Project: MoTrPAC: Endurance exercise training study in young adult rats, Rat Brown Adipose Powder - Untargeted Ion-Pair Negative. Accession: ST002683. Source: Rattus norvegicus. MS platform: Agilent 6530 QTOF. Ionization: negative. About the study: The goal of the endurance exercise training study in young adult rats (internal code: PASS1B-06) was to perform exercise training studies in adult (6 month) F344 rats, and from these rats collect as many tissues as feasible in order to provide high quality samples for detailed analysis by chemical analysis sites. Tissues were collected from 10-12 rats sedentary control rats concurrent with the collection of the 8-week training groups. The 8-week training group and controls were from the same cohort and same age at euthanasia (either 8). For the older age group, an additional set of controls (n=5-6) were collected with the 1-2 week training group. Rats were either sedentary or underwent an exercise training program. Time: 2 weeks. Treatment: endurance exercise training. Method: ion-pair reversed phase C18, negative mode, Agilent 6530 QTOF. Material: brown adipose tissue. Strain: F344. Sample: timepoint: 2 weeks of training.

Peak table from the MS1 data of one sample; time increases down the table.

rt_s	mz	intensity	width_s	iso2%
300	997.189	6.0e3	9	-
300	449.919	3.1e3	47	-
300	623.885	2.6e3	28	-
301	975.206	1.3e4	8	10
301	1075.133	3.2e3	8	-
302	383.114	7.9e3	8	-
302	660.054	5.0e3	11	-
302	286.060	4.9e3	10	-
302	603.041	4.8e3	9	-
302	533.105	3.2e3	7	-
302	774.167	2.7e3	7	-
302	585.071	2.6e3	11	-
303	645.089	6.4e3	11	-
303	318.976	2.6e3	46	-
303	651.105	2.5e3	10	-
304	434.951	3.3e3	43	-
304	325.903	2.5e3	34	-
304	211.959	2.4e3	53	-
306	236.972	7.7e3	64	-
306	340.994	3.2e3	40	-
306	353.963	2.6e3	70	-
306	576.937	2.4e3	31	-
307	516.955	3.7e3	37	-
307	394.960	3.5e3	30	-
307	422.997	2.8e3	37	-
307	491.965	2.7e3	48	-
307	334.976	2.4e3	50	-
308	289.882	3.6e3	54	-
308	605.909	3.3e3	45	-
308	498.982	3.2e3	19	-
308	492.945	2.8e3	60	-
309	529.925	4.7e3	49	-
309	435.965	3.9e3	49	-
309	574.944	2.5e3	17	-
310	299.006	7.4e3	49	-
312	517.140	3.5e3	7	-
313	447.061	7.2e3	14	17
313	525.006	4.8e3	7	31
314	199.851	2.7e3	55	-
315	274.105	3.0e3	5	-
317	871.140	2.4e3	7	-
320	467.035	1.3e4	9	-
320	544.979	1.1e4	9	-
320	543.021	7.0e3	9	-
320	558.990	4.1e3	4	-
320	593.950	2.6e3	19	-
320	494.938	2.5e3	49	-
321	365.919	1.2e4	52	-
321	891.114	1.1e4	6	16
321	557.986	5.4e3	8	-
321	367.916	4.4e3	53	-
321	560.994	3.9e3	9	-
321	579.970	3.8e3	9	-
321	913.096	3.8e3	7	-
321	549.038	3.7e3	9	-
321	562.988	2.5e3	12	-
322	347.946	5.7e3	54	-
322	429.949	5.0e3	48	-
322	625.024	3.0e3	8	-
322	415.979	2.8e3	43	-
322	413.983	2.4e3	71	-
323	251.974	4.9e3	47	-
323	455.995	3.0e3	70	-
323	331.981	2.6e3	70	-
324	249.978	1.2e4	75	-
324	267.935	7.8e3	73	-
324	779.119	5.5e3	5	-
325	432.983	8.2e3	6	-
325	415.062	7.0e3	5	-
325	445.991	4.6e3	5	-
325	491.049	3.9e3	5	-
325	667.125	3.6e3	4	-
326	681.207	4.3e3	7	-
326	388.979	4.0e3	4	-
326	373.992	2.6e3	64	-
328	195.051	5.9e3	8	-
328	375.021	4.9e3	8	-
328	250.973	3.7e3	7	-
328	329.966	3.6e3	8	-
328	398.984	2.6e3	13	-
328	294.977	2.5e3	5	-
328	384.000	2.4e3	4	-
328	405.953	2.4e3	6	-
328	445.912	2.4e3	21	-
329	241.012	7.7e3	5	-
329	247.963	5.3e3	8	-
329	293.017	4.9e3	8	-
329	293.047	4.6e3	6	-
329	353.069	3.1e3	5	-
329	332.975	2.4e3	6	-
330	423.927	2.9e3	8	-
332	447.926	3.4e3	13	-
332	462.925	3.0e3	51	-
333	263.994	4.2e3	19	-
334	504.934	3.7e3	48	-
334	544.147	3.1e3	7	-
334	292.992	2.8e3	54	-
335	371.006	8.1e3	6	-
335	403.981	7.2e3	5	-
335	385.970	6.0e3	6	-
335	621.977	5.1e3	5	-
335	453.010	4.8e3	6	-
335	437.044	3.5e3	7	-
335	362.292	3.4e3	6	-
335	412.955	3.4e3	6	-
335	561.926	2.9e3	8	-
335	549.975	2.9e3	4	-
335	320.900	2.6e3	29	-
335	470.982	2.5e3	4	-
336	445.991	1.2e4	5	-
336	388.979	1.1e4	5	-
336	599.994	1.0e4	5	-
336	431.032	8.9e3	7	-
336	467.973	6.4e3	6	-
336	390.975	6.0e3	8	-
336	433.177	5.6e3	5	-
336	102.976	5.4e3	7	-
336	645.052	5.3e3	5	-
336	386.977	5.3e3	6	-
336	560.178	4.7e3	7	-
336	603.004	4.0e3	4	-
336	241.083	3.4e3	5	-
336	668.990	3.3e3	4	-
336	414.036	3.3e3	5	-
336	443.890	3.2e3	6	-
336	865.092	3.2e3	4	-
336	1115.290	3.2e3	6	-
336	391.166	3.0e3	5	-
336	576.173	2.7e3	7	-
336	651.069	2.7e3	5	-
336	410.953	2.6e3	12	-
336	407.953	2.5e3	5	-
336	578.187	2.5e3	8	-
336	405.977	2.4e3	5	-
337	189.957	6.8e3	76	-
337	558.162	3.5e3	7	-
337	214.988	3.1e3	7	-
338	232.976	6.6e3	26	-
338	485.032	3.6e3	6	-
338	465.064	3.5e3	7	-
338	201.957	2.6e3	16	-
339	317.968	4.7e3	12	-
339	517.975	4.7e3	5	-
339	469.034	3.1e3	5	-
339	363.920	3.0e3	19	-
339	146.045	2.9e3	10	-
340	288.950	4.7e3	13	-
340	479.915	3.6e3	6	-
340	615.894	2.5e3	5	-
341	132.924	1.3e4	15	-
341	303.952	1.0e4	11	-
341	342.924	7.1e3	5	-
341	518.885	3.7e3	4	-
341	344.921	3.6e3	5	-
341	444.938	3.4e3	8	-
341	404.941	3.4e3	7	-
341	239.034	3.1e3	6	-
341	463.988	3.1e3	6	-
341	339.922	2.6e3	8	-
341	611.920	2.5e3	5	-
341	528.185	2.4e3	6	-
342	363.974	1.1e4	10	-
342	175.024	9.9e3	6	-
342	399.939	9.7e3	8	15
342	402.946	8.5e3	7	-
342	57.035	6.2e3	7	-
342	499.952	6.0e3	8	-
342	422.932	5.8e3	39	-
342	424.926	5.7e3	6	-
342	481.943	5.6e3	9	-
342	191.020	4.9e3	6	-
342	593.944	4.6e3	5	-
342	433.963	4.4e3	6	-
342	444.993	4.3e3	7	-
342	598.944	4.1e3	5	-
342	466.977	4.0e3	7	-
342	677.939	3.9e3	6	-
342	575.937	3.8e3	13	-
342	251.017	3.7e3	7	-
342	202.929	3.2e3	12	-
342	255.012	3.1e3	9	-
342	599.959	2.7e3	7	-
342	498.969	2.7e3	5	-
342	693.909	2.4e3	11	-
343	369.007	1.1e4	6	-
343	145.014	8.3e3	7	-
343	111.009	8.2e3	6	-
343	365.036	8.1e3	6	-
343	308.987	7.1e3	7	-
343	384.974	6.5e3	7	-
343	451.009	5.4e3	7	-
343	330.999	5.2e3	10	-
343	100.934	5.0e3	17	-
343	189.004	4.6e3	7	-
343	181.012	4.4e3	9	-
343	286.950	4.4e3	9	-
343	1165.354	3.9e3	6	-
343	324.094	3.7e3	6	-
343	431.962	3.4e3	8	-
343	526.998	3.3e3	8	-
343	273.942	3.2e3	8	-
343	565.005	2.8e3	6	-
343	580.972	2.7e3	4	-
343	83.014	2.6e3	6	-
344	689.016	5.7e3	6	-
344	115.921	5.3e3	18	-
344	85.030	3.7e3	7	-
344	521.959	3.5e3	13	-
344	352.981	2.9e3	9	-
344	281.028	2.7e3	4	-
344	578.028	2.6e3	5	-
345	496.026	1.2e4	7	44
345	380.030	1.1e4	6	-
345	593.032	5.0e3	6	-
345	575.020	4.9e3	6	-
345	525.044	4.6e3	6	-
345	270.978	4.3e3	9	-
345	312.095	4.0e3	7	-
345	366.016	3.7e3	5	-
345	669.017	3.7e3	6	-
345	509.032	3.3e3	6	-
345	370.955	3.2e3	14	-
345	516.007	3.1e3	5	-
345	397.032	2.7e3	8	-
345	668.102	2.7e3	4	-
346	475.010	6.0e3	7	-
346	399.029	5.8e3	7	-
346	349.014	5.4e3	5	-
346	521.045	4.9e3	6	-
346	589.105	4.6e3	5	-
346	124.008	4.4e3	10	-
346	413.002	3.9e3	12	-
346	462.033	3.2e3	4	-
346	593.951	3.0e3	4	-
346	263.937	2.5e3	10	-
346	337.015	2.4e3	12	-
347	302.066	8.8e3	6	-
347	384.027	4.9e3	7	-
347	471.105	3.7e3	7	-
347	434.989	3.6e3	7	-
347	304.064	2.8e3	5	-
347	557.004	2.5e3	6	-
347	323.959	2.4e3	13	-
348	464.033	2.6e3	6	-
348	531.126	2.6e3	7	-
348	554.984	2.5e3	8	-
348	455.995	2.4e3	10	-
349	299.007	4.2e3	9	-
349	374.993	3.7e3	11	-
349	504.936	2.7e3	9	-
350	251.975	5.5e3	9	-
350	365.920	4.8e3	9	-
350	343.092	3.6e3	4	-
350	415.984	2.7e3	10	-
350	253.050	2.4e3	5	-
351	130.944	1.1e4	67	-
351	236.973	3.5e3	10	-
351	211.960	3.0e3	8	-
351	310.073	2.6e3	6	-
352	234.978	7.8e3	8	-
352	119.036	4.1e3	5	-
352	321.964	2.8e3	17	-
352	316.980	2.4e3	10	-
353	102.977	5.8e3	9	-
353	103.921	3.2e3	20	-
354	500.126	4.9e3	4	-
355	554.149	6.9e3	3	-
355	591.178	3.9e3	4	-
355	290.947	3.0e3	6	-
356	129.021	1.3e4	7	-
356	87.010	1.0e4	8	-
356	447.960	9.9e3	4	-
356	406.077	9.0e3	4	-
356	491.094	8.9e3	4	-
356	462.980	7.7e3	4	-
356	185.013	7.0e3	4	-
356	401.058	6.9e3	6	-
356	419.068	4.9e3	4	-
356	365.003	4.4e3	4	-
356	674.898	4.2e3	4	-
356	383.047	4.2e3	8	-
356	437.070	4.1e3	4	-
356	228.946	3.7e3	8	-
356	57.036	3.7e3	7	-
356	196.896	3.0e3	12	-
356	455.082	3.0e3	4	-
356	171.007	2.8e3	5	-
357	787.840	1.3e4	4	-
357	316.036	1.2e4	5	-
357	582.069	1.1e4	6	-
357	888.631	9.6e3	3	-
357	680.046	6.9e3	5	-
357	759.725	6.3e3	5	-
357	790.654	5.6e3	3	-
357	163.026	5.1e3	6	-
357	560.958	5.1e3	5	-
357	302.057	4.5e3	4	-
357	307.009	4.1e3	4	-
357	440.998	3.3e3	3	-
357	772.874	3.2e3	3	-
357	288.998	3.2e3	6	-
358	586.855	6.5e3	4	-
358	101.025	5.5e3	5	-
358	544.798	4.5e3	6	-
358	590.094	4.2e3	4	-
358	242.035	3.9e3	4	-
358	448.817	3.0e3	6	-
358	642.774	2.7e3	6	-
358	635.772	2.4e3	4	-
359	446.821	7.6e3	6	-
359	510.860	6.4e3	6	-
359	618.163	6.3e3	4	-
359	716.139	5.3e3	4	-
359	688.072	3.2e3	4	-
359	608.838	2.5e3	4	-
360	428.849	7.7e3	10	-
360	728.795	6.5e3	5	-
360	762.733	5.2e3	6	-
360	198.918	4.2e3	10	-
360	346.298	3.1e3	5	-
360	664.756	3.1e3	6	-
360	836.099	3.0e3	5	-
360	800.004	3.0e3	9	-
360	322.826	3.0e3	6	-
361	842.736	8.5e3	6	-
361	848.753	4.6e3	5	-
361	860.709	3.9e3	5	-
361	962.697	3.5e3	6	-
361	764.731	3.2e3	4	-
361	980.668	2.8e3	5	-
361	882.691	2.8e3	5	-
361	426.022	2.4e3	15	-
362	646.784	8.4e3	7	-
362	388.065	7.3e3	5	-
362	750.777	6.7e3	5	-
362	611.145	4.8e3	18	-
362	864.719	4.8e3	8	-
362	290.088	4.5e3	4	-
363	456.011	1.0e4	16	66
363	132.900	9.2e3	17	-
363	434.865	8.3e3	8	-
363	137.892	7.7e3	9	-
363	652.800	5.0e3	8	-
363	99.926	4.7e3	9	-
363	336.887	3.5e3	10	-
363	766.742	3.4e3	8	-
363	548.809	3.3e3	9	-
363	330.873	2.4e3	13	-
365	153.869	4.9e3	16	-
366	155.866	3.0e3	16	-
367	399.948	1.1e4	14	69
369	270.796	3.1e3	13	-
371	356.098	3.9e3	5	-
372	72.943	8.8e3	18	-
372	485.102	2.6e3	6	-
373	436.943	4.5e3	13	74
374	476.959	6.0e3	5	-
374	574.935	2.8e3	4	-
374	872.912	2.7e3	3	-
375	378.981	8.1e3	11	-
375	660.993	5.1e3	8	-
375	758.969	4.8e3	7	-
375	736.988	4.0e3	7	-
375	752.953	3.0e3	7	-
375	774.936	2.8e3	8	-
376	899.040	5.7e3	6	-
376	1175.033	3.4e3	6	15
376	1018.998	3.2e3	7	-
376	1034.966	2.4e3	7	-
376	1197.017	2.4e3	7	-
377	1039.110	4.4e3	4	-
377	1181.051	3.9e3	6	-
377	525.071	3.3e3	6	-
378	1083.074	1.2e4	6	12
378	823.045	9.1e3	7	10
378	817.031	8.8e3	6	12
378	921.022	7.7e3	7	13
378	78.959	5.6e3	7	-
378	1077.060	4.9e3	6	21
378	199.002	4.7e3	7	-
378	654.976	4.6e3	8	-
378	592.976	4.3e3	6	-
378	598.993	3.5e3	8	-
378	936.989	3.1e3	7	22
378	1099.042	2.8e3	6	-
378	1105.057	2.6e3	6	-
379	316.981	7.1e3	8	34
379	217.003	6.2e3	5	-
379	341.025	4.6e3	4	-
379	915.006	3.8e3	8	-
379	557.004	3.5e3	6	-
380	439.095	2.7e3	6	-
386	406.317	4.1e3	8	-
387	128.035	1.1e4	6	-
387	313.052	1.1e4	5	-
387	419.048	8.5e3	10	-
387	240.048	4.3e3	5	-
387	325.008	3.3e3	9	-
387	477.033	3.2e3	10	-
388	277.024	9.1e3	7	-
